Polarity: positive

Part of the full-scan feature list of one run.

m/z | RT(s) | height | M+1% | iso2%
901.782 | 984 | 1.0e1 | - | -
554.566 | 985 | 5.3e1 | - | -
357.265 | 985 | 4.1e1 | - | -
406.338 | 985 | 3.9e1 | - | -
619.587 | 985 | 3.8e1 | - | -
567.564 | 985 | 3.7e1 | - | -
601.534 | 985 | 3.5e1 | - | -
510.506 | 985 | 3.5e1 | - | -
548.521 | 985 | 3.3e1 | - | -
551.517 | 985 | 2.7e1 | - | -
685.638 | 985 | 2.2e1 | - | -
186.984 | 985 | 1.9e1 | - | -
533.366 | 985 | 1.8e1 | - | -
182.194 | 985 | 4.6e1 | - | -
538.541 | 985 | 4.4e1 | - | -
565.549 | 985 | 3.9e1 | - | -
688.664 | 985 | 3.9e1 | - | -
614.559 | 985 | 3.6e1 | - | -
429.320 | 985 | 3.3e1 | - | -
611.618 | 985 | 3.2e1 | - | -
680.684 | 985 | 3.2e1 | - | -
103.958 | 985 | 2.9e1 | - | -
561.511 | 985 | 2.9e1 | - | -
184.990 | 985 | 2.8e1 | - | -
313.241 | 985 | 2.6e1 | - | -
655.587 | 985 | 2.6e1 | - | -
712.654 | 985 | 2.6e1 | - | -
532.487 | 985 | 2.5e1 | - | -
612.647 | 985 | 2.3e1 | - | -
557.467 | 985 | 1.9e1 | - | -
507.460 | 985 | 1.2e1 | - | -
657.608 | 986 | 3.3e1 | - | -
788.611 | 986 | 3.0e1 | - | -
413.274 | 986 | 2.8e1 | - | -
384.353 | 986 | 1.9e1 | - | -
618.585 | 986 | 5.3e1 | - | -
638.654 | 986 | 4.6e1 | - | -
690.671 | 986 | 3.9e1 | - | -
537.513 | 986 | 3.1e1 | - | -
508.484 | 986 | 3.1e1 | - | -
511.505 | 986 | 1.5e1 | - | -
658.626 | 987 | 4.8e1 | - | -
676.666 | 987 | 4.6e1 | - | -
666.682 | 987 | 3.9e1 | - | -
763.518 | 987 | 1.9e1 | - | -
715.697 | 987 | 1.3e1 | - | -
146.984 | 987 | 4.4e1 | - | -
217.111 | 987 | 2.9e1 | - | -
667.595 | 987 | 2.8e1 | - | -
572.497 | 987 | 2.7e1 | - | -
539.527 | 987 | 2.6e1 | - | -
687.644 | 987 | 2.2e1 | - | -
339.349 | 987 | 1.9e1 | - | -
581.589 | 988 | 4.2e1 | - | -
669.622 | 988 | 2.7e1 | - | -
529.450 | 988 | 1.9e1 | - | -
273.165 | 988 | 1.9e1 | - | -
625.538 | 988 | 1.9e1 | - | -
661.638 | 988 | 3.5e1 | - | -
656.600 | 988 | 3.1e1 | - | -
749.539 | 988 | 2.7e1 | - | -
572.509 | 988 | 2.7e1 | - | -
413.270 | 988 | 2.6e1 | - | -
102.085 | 988 | 2.5e1 | - | -
585.512 | 988 | 2.4e1 | - | -
528.545 | 988 | 1.8e1 | - | -
740.666 | 988 | 1.6e1 | - | -
557.480 | 988 | 1.3e1 | - | -
619.591 | 989 | 4.2e1 | - | -
672.625 | 989 | 3.8e1 | - | -
547.502 | 989 | 2.7e1 | - | -
525.528 | 989 | 2.7e1 | - | -
625.640 | 989 | 2.3e1 | - | -
906.774 | 989 | 1.8e1 | - | -
541.554 | 989 | 1.5e1 | - | -
517.446 | 989 | 1.5e1 | - | -
393.307 | 989 | 1.2e1 | - | -
607.595 | 989 | 4.8e1 | - | -
617.564 | 989 | 4.1e1 | - | -
182.191 | 989 | 3.9e1 | - | -
688.655 | 989 | 3.7e1 | - | -
689.663 | 989 | 3.7e1 | - | -
129.989 | 989 | 1.7e1 | - | -
493.446 | 989 | 1.7e1 | - | -
105.956 | 989 | 1.3e1 | - | -
588.554 | 990 | 3.9e1 | - | -
652.662 | 990 | 3.9e1 | - | -
584.608 | 990 | 2.8e1 | - | -
612.542 | 990 | 2.5e1 | - | -
528.401 | 990 | 1.6e1 | - | -
410.351 | 990 | 1.0e1 | - | -
536.526 | 990 | 3.6e1 | - | -
615.545 | 990 | 3.3e1 | - | -
559.501 | 990 | 2.5e1 | - | -
498.504 | 990 | 2.0e1 | - | -
709.654 | 990 | 1.9e1 | - | -
927.257 | 990 | 1.3e1 | - | -
479.424 | 990 | 1.2e1 | - | -
646.625 | 991 | 4.8e1 | - | -
540.549 | 991 | 4.4e1 | - | -
